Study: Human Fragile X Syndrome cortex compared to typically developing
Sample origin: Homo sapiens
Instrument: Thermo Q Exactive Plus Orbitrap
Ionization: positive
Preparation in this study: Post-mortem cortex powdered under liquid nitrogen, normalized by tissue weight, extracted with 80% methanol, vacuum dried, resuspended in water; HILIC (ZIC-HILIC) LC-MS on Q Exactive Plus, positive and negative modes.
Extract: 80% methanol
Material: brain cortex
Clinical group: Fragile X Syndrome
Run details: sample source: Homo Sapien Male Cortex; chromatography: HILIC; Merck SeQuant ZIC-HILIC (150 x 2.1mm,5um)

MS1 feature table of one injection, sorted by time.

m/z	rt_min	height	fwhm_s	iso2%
158.083	1.39	1.0e5	17	-
885.547	1.39	9.6e4	7	-
428.355	1.39	8.8e4	13	-
884.535	1.39	7.3e4	6	-
548.334	1.41	5.2e5	16	-
840.575	1.41	5.1e5	12	24
492.324	1.41	4.7e5	9	-
599.503	1.41	4.1e5	10	-
812.544	1.41	3.2e5	10	-
605.550	1.41	3.0e5	12	-
814.558	1.41	2.5e5	12	-
81.618	1.41	2.3e5	6	-
762.530	1.41	1.8e5	10	-
876.559	1.41	1.7e5	10	-
562.351	1.41	1.7e5	14	-
749.529	1.41	1.6e5	9	-
551.504	1.41	1.6e5	10	-
558.378	1.41	1.3e5	6	-
575.503	1.41	1.1e5	7	-
834.527	1.41	9.3e4	12	-
219.174	1.41	9.0e4	9	-
902.575	1.41	8.5e4	9	-
774.563	1.44	4.7e5	12	-
764.521	1.44	4.4e5	13	-
501.285	1.44	3.8e5	12	-
518.311	1.44	3.3e5	10	-
530.348	1.44	3.3e5	12	54
133.101	1.44	3.1e5	12	-
372.293	1.44	3.1e5	27	-
371.101	1.44	3.0e5	9	-
84.508	1.44	2.6e5	7	-
147.080	1.44	2.5e5	13	-
708.511	1.44	2.5e5	10	-
816.574	1.44	2.4e5	10	-
766.535	1.44	2.3e5	12	-
662.571	1.44	2.3e5	10	-
73.717	1.44	2.2e5	10	-
223.064	1.44	2.0e5	9	-
337.201	1.44	1.9e5	12	-
520.355	1.44	1.8e5	7	-
818.589	1.44	1.7e5	13	-
780.552	1.44	1.7e5	10	-
590.382	1.44	1.6e5	10	-
483.274	1.44	1.5e5	10	-
340.357	1.44	1.4e5	12	-
628.194	1.44	1.3e5	7	-
427.251	1.44	1.3e5	7	-
189.112	1.44	1.3e5	12	-
429.373	1.44	1.2e5	10	-
702.213	1.44	1.2e5	9	-
612.556	1.44	1.1e5	17	-
554.176	1.44	1.1e5	6	-
87.839	1.44	1.1e5	9	-
355.069	1.44	1.1e5	7	-
574.386	1.44	1.0e5	13	-
856.570	1.44	1.0e5	12	-
73.828	1.44	9.8e4	7	-
516.426	1.44	9.0e4	9	-
473.318	1.44	8.1e4	6	-
742.537	1.44	7.0e4	9	-
312.326	1.46	4.6e5	14	-
832.585	1.46	4.1e5	10	-
278.038	1.46	3.2e5	10	-
499.269	1.46	2.9e5	10	-
298.310	1.46	2.6e5	22	-
81.730	1.46	2.4e5	6	-
756.553	1.46	2.2e5	12	-
792.670	1.46	2.0e5	30	-
368.388	1.46	1.7e5	12	-
86.952	1.46	1.7e5	13	-
802.594	1.46	1.6e5	10	-
772.584	1.46	1.5e5	14	-
704.523	1.46	1.5e5	12	-
564.535	1.46	1.5e5	13	-
335.185	1.46	1.4e5	12	-
772.548	1.46	1.4e5	9	-
546.524	1.46	1.3e5	13	-
724.527	1.46	1.1e5	16	-
800.579	1.46	1.1e5	12	-
854.574	1.46	1.1e5	9	-
517.279	1.46	1.0e5	10	-
297.082	1.46	1.0e5	12	-
336.326	1.46	1.0e5	19	-
89.618	1.46	1.0e5	10	-
830.553	1.46	1.0e5	7	-
386.341	1.46	8.8e4	7	-
87.063	1.46	8.5e4	6	-
678.506	1.46	8.5e4	6	-
546.319	1.46	8.0e4	10	-
746.533	1.46	7.8e4	7	-
424.451	1.46	5.9e4	6	-
752.558	1.48	6.2e5	23	21
720.553	1.48	4.6e5	19	-
750.543	1.48	3.9e5	17	-
778.572	1.48	3.8e5	23	-
838.631	1.48	2.8e5	16	-
748.526	1.48	2.4e5	16	-
744.553	1.48	2.4e5	16	-
81.289	1.48	2.2e5	9	-
385.346	1.48	2.2e5	24	-
81.394	1.48	2.1e5	14	-
718.537	1.48	1.9e5	19	-
730.540	1.48	1.8e5	12	-
650.439	1.48	1.8e5	9	-
326.342	1.48	1.8e5	12	-
84.285	1.48	1.6e5	13	-
608.392	1.48	1.5e5	17	-
90.066	1.48	1.4e5	14	-
470.436	1.48	1.2e5	9	-
190.144	1.48	1.2e5	17	-
328.303	1.48	9.2e4	13	-
352.321	1.48	9.1e4	16	-
285.298	1.48	8.1e4	14	-
88.061	1.48	7.0e4	7	-
566.551	1.51	4.8e5	26	-
796.584	1.51	3.7e5	24	-
728.603	1.51	3.1e5	27	-
580.361	1.51	1.5e5	36	-
699.246	1.51	1.5e5	9	-
270.279	1.51	1.3e5	36	-
636.423	1.51	1.3e5	10	-
594.377	1.51	1.3e5	29	-
795.570	1.51	1.3e5	22	-
511.303	1.51	1.2e5	19	-
675.543	1.51	1.1e5	13	-
692.919	1.51	1.0e5	10	-
78.504	1.51	9.8e4	13	-
81.506	1.51	9.4e4	10	-
770.604	1.51	9.0e4	13	-
373.296	1.51	8.3e4	19	-
480.514	1.51	7.6e4	13	-
310.310	1.51	7.6e4	19	-
368.352	1.51	7.5e4	7	-
740.521	1.51	7.4e4	10	-
776.231	1.51	7.1e4	9	-
536.166	1.51	6.7e4	9	-
81.618	1.53	6.2e5	23	-
339.289	1.53	5.8e5	30	-
548.540	1.53	5.7e5	32	-
505.411	1.53	5.7e5	13	-
369.351	1.53	5.4e5	20	-
728.559	1.53	4.4e5	26	-
421.317	1.53	3.6e5	17	-
773.944	1.53	2.9e5	12	-
81.730	1.53	2.6e5	19	-
787.960	1.53	2.1e5	12	-
125.000	1.53	2.1e5	36	-
736.927	1.53	1.9e5	10	-
781.592	1.53	1.9e5	27	-
744.590	1.53	1.6e5	23	-
610.335	1.53	1.5e5	32	-
622.407	1.53	1.5e5	19	-
718.574	1.53	1.3e5	16	-
286.238	1.53	1.3e5	39	-
87.400	1.53	1.3e5	17	-
84.732	1.53	1.3e5	16	-
837.614	1.53	1.2e5	16	-
508.545	1.53	1.1e5	14	-
610.184	1.53	1.0e5	9	-
717.590	1.53	9.1e4	16	-
452.482	1.53	8.2e4	12	-
706.934	1.53	8.0e4	10	-
774.600	1.56	4.6e5	23	-
748.583	1.56	3.9e5	24	-
87.624	1.56	2.0e5	35	-
814.629	1.56	1.4e5	14	-
839.635	1.56	1.3e5	23	-
750.943	1.56	1.2e5	7	-
793.673	1.56	1.1e5	32	-
890.655	1.56	1.0e5	10	-
772.621	1.56	9.6e4	19	-
87.735	1.56	9.3e4	26	-
520.303	1.56	9.3e4	13	-
941.000	1.56	7.2e4	6	-
746.605	1.58	4.4e5	30	-
702.542	1.58	2.7e5	30	-
852.482	1.58	2.6e5	10	-
592.324	1.58	1.8e5	39	-
954.514	1.58	1.6e5	10	-
720.589	1.58	1.1e5	33	-
363.289	1.58	8.8e4	30	-
334.113	1.58	8.5e4	6	-
798.678	1.58	8.4e4	13	-
601.335	1.60	5.2e5	33	-
808.665	1.60	3.7e5	35	-
284.295	1.60	3.3e5	36	-
341.305	1.60	3.2e5	35	-
838.466	1.60	2.0e5	9	-
710.593	1.60	1.7e5	32	-
826.675	1.63	5.0e5	35	-
584.327	1.63	3.7e5	32	-
780.589	1.63	3.7e5	33	-
81.289	1.63	3.2e5	29	-
73.026	1.63	2.6e5	6	-
648.629	1.63	2.0e5	30	-
838.712	1.63	1.9e5	27	-
749.587	1.63	1.7e5	32	-
240.232	1.63	1.6e5	39	-
264.268	1.63	1.4e5	43	-
791.623	1.63	1.3e5	36	-
546.356	1.63	1.2e5	22	-
574.314	1.63	1.1e5	29	-
300.253	1.63	9.9e4	17	-
383.331	1.63	9.7e4	26	-
757.636	1.63	9.0e4	14	-
73.137	1.63	7.2e4	6	-
784.663	1.63	6.5e4	11	-
816.691	1.63	5.7e4	6	-
525.375	1.65	3.1e5	32	-
764.606	1.65	3.0e5	37	-
729.561	1.65	1.6e5	33	-
81.401	1.65	1.4e5	33	-
337.273	1.65	1.1e5	29	-
378.265	1.65	1.0e5	20	-
197.045	1.65	9.9e4	14	-
508.303	1.65	9.6e4	17	-
304.175	1.68	3.4e5	19	-
348.201	1.68	2.4e5	22	-
822.680	1.68	1.1e5	35	-
344.262	1.68	9.8e4	13	-
466.329	1.68	9.7e4	23	-
493.293	1.68	7.8e4	20	-
526.293	1.70	2.7e5	27	-
854.707	1.70	2.0e5	29	-
297.242	1.70	1.8e5	22	-
602.338	1.70	1.7e5	32	-
171.138	1.70	1.7e5	24	-
362.277	1.70	1.6e5	29	-
525.301	1.70	1.4e5	26	-
256.081	1.70	1.2e5	17	-
288.199	1.70	1.0e5	11	-
585.330	1.70	8.6e4	20	-
281.247	1.70	8.0e4	26	-
311.258	1.70	7.4e4	11	-
935.013	1.72	5.1e5	23	-
338.142	1.72	4.4e5	13	-
526.314	1.72	4.0e5	32	-
204.087	1.72	3.8e5	32	-
824.696	1.72	3.1e5	30	22
186.076	1.72	2.7e5	29	-
796.664	1.72	2.5e5	24	-
272.258	1.72	2.3e5	24	-
809.669	1.72	2.1e5	40	-
800.660	1.72	2.0e5	24	-
603.292	1.72	1.5e5	26	-
840.690	1.72	1.4e5	32	-
286.958	1.72	1.4e5	13	-
319.227	1.72	1.3e5	23	-
836.696	1.72	1.3e5	35	-
230.248	1.72	1.3e5	23	-
295.227	1.72	1.2e5	29	-
839.715	1.72	1.0e5	24	-
84.733	1.72	1.0e5	32	-
253.216	1.72	1.0e5	19	-
342.308	1.72	1.0e5	22	-
646.613	1.72	9.4e4	13	-
256.227	1.72	9.0e4	13	-
277.200	1.72	8.5e4	16	-
287.149	1.72	8.4e4	9	-
303.232	1.72	8.0e4	20	-
386.274	1.72	6.6e4	17	-
480.308	1.75	4.6e5	27	-
246.152	1.75	4.5e5	11	-
530.529	1.75	3.2e5	26	-
502.292	1.75	2.3e5	36	-
290.142	1.75	2.0e5	11	-
924.502	1.75	1.3e5	29	-
630.618	1.75	1.3e5	33	-
332.279	1.75	1.2e5	22	-
545.343	1.75	1.2e5	20	-
272.222	1.75	9.5e4	16	-
748.617	1.75	8.3e4	17	-
158.083	1.75	8.0e4	10	-
464.313	1.75	7.9e4	11	-
113.060	1.77	5.9e5	23	-
361.273	1.77	5.8e5	29	-
524.298	1.77	4.8e5	27	-
314.142	1.77	4.0e5	22	-
482.324	1.77	3.5e5	27	-
313.273	1.77	2.7e5	36	-
232.137	1.77	2.6e5	10	-
621.303	1.77	2.2e5	26	-
296.131	1.77	2.1e5	26	-
279.232	1.77	1.7e5	16	-
530.324	1.77	1.7e5	39	-
495.327	1.77	1.6e5	24	-
326.163	1.77	1.6e5	19	-
301.216	1.77	1.4e5	19	-
317.211	1.77	1.4e5	26	-
573.303	1.77	1.3e5	24	-
782.647	1.77	1.2e5	37	-
358.368	1.77	1.1e5	22	-
918.686	1.77	1.0e5	29	-
235.169	1.77	1.0e5	24	-
209.154	1.77	8.2e4	23	-
191.179	1.77	7.7e4	19	-
277.216	1.77	7.0e4	11	-
298.147	1.80	4.4e5	16	-
246.116	1.80	3.5e5	11	-
555.293	1.80	2.7e5	27	-
454.292	1.80	2.3e5	23	-
520.340	1.80	2.2e5	27	-
842.710	1.80	1.8e5	39	-
149.096	1.80	1.7e5	29	-
266.139	1.80	1.5e5	22	-
385.273	1.80	1.5e5	35	-
335.221	1.80	1.5e5	27	-
244.227	1.80	1.5e5	22	-
284.961	1.80	1.4e5	19	-
581.308	1.80	1.4e5	24	-
249.148	1.80	1.3e5	24	-
400.342	1.80	1.3e5	17	-
300.163	1.80	1.2e5	13	-
240.105	1.80	1.2e5	16	-
309.228	1.80	1.1e5	16	-
233.153	1.80	1.1e5	13	-
745.622	1.80	1.0e5	17	-
233.190	1.80	9.9e4	22	-
149.132	1.80	9.6e4	22	-
84.404	1.80	8.9e4	26	-
205.159	1.80	8.5e4	10	-
320.207	1.80	8.0e4	10	-
526.377	1.80	6.8e4	16	-
544.340	1.82	3.2e5	32	-
558.561	1.82	3.1e5	23	-
179.107	1.82	2.4e5	23	-
195.138	1.82	2.2e5	22	-
272.185	1.82	1.9e5	12	-
568.340	1.82	1.1e5	23	-
221.154	1.82	9.6e4	10	-
225.148	1.82	9.4e4	12	-
161.132	1.82	8.5e4	19	-
788.673	1.82	8.2e4	7	-
197.154	1.82	7.7e4	10	-
218.121	1.84	3.4e5	10	-
172.116	1.84	2.9e5	13	-
214.216	1.84	1.4e5	24	-
151.112	1.84	1.4e5	26	-
123.117	1.84	1.3e5	22	-
217.107	1.84	1.0e5	13	-
135.117	1.84	9.9e4	37	-
262.147	1.84	9.8e4	10	-
121.065	1.84	9.0e4	29	-
282.279	1.84	9.0e4	35	-
342.248	1.84	8.4e4	10	-
494.324	1.87	6.1e5	24	-
233.117	1.87	4.8e5	10	-
251.128	1.87	4.1e5	10	-
195.102	1.87	3.6e5	17	-
228.196	1.87	3.5e5	20	-
235.133	1.87	2.8e5	20	-
191.143	1.87	2.8e5	20	-
272.131	1.87	2.4e5	17	-
315.137	1.87	2.2e5	12	-
149.060	1.87	2.2e5	14	-
167.070	1.87	2.1e5	20	-
935.516	1.87	1.9e5	23	-
177.127	1.87	1.9e5	23	-
251.185	1.87	1.5e5	13	-
251.164	1.87	1.4e5	17	-
165.091	1.87	1.4e5	27	-
242.121	1.87	1.3e5	10	-
205.122	1.87	1.3e5	19	-
201.127	1.87	1.3e5	19	-
207.138	1.87	1.3e5	22	-
211.133	1.87	1.2e5	26	-
172.169	1.87	1.2e5	13	-
237.149	1.87	1.2e5	16	-
317.153	1.87	1.1e5	10	-
388.226	1.87	1.0e5	6	-
483.328	1.87	1.0e5	29	-
165.127	1.87	8.6e4	20	-
231.138	1.87	8.5e4	13	-
537.366	1.87	8.3e4	23	-
239.128	1.87	8.2e4	14	-
159.117	1.87	8.0e4	19	-
203.143	1.87	7.7e4	9	-
107.049	1.89	4.1e5	19	-
97.065	1.89	4.0e5	23	-
139.112	1.89	3.9e5	16	-
468.308	1.89	3.8e5	20	-
200.201	1.89	3.8e5	22	-
317.189	1.89	3.7e5	12	-
288.253	1.89	3.6e5	20	-
219.138	1.89	3.5e5	17	-
187.079	1.89	2.9e5	10	-
111.081	1.89	2.7e5	20	-
232.100	1.89	2.6e5	12	-
109.101	1.89	2.4e5	26	-
101.060	1.89	2.1e5	23	-
121.101	1.89	2.1e5	24	-
141.091	1.89	1.9e5	17	-
281.196	1.89	1.9e5	12	-
219.174	1.89	1.7e5	16	-
153.091	1.89	1.5e5	33	-
816.701	1.89	1.3e5	54	-
699.245	1.89	1.3e5	14	-
179.143	1.89	1.1e5	17	-
125.096	1.89	1.1e5	30	-
730.570	1.89	1.0e5	24	-
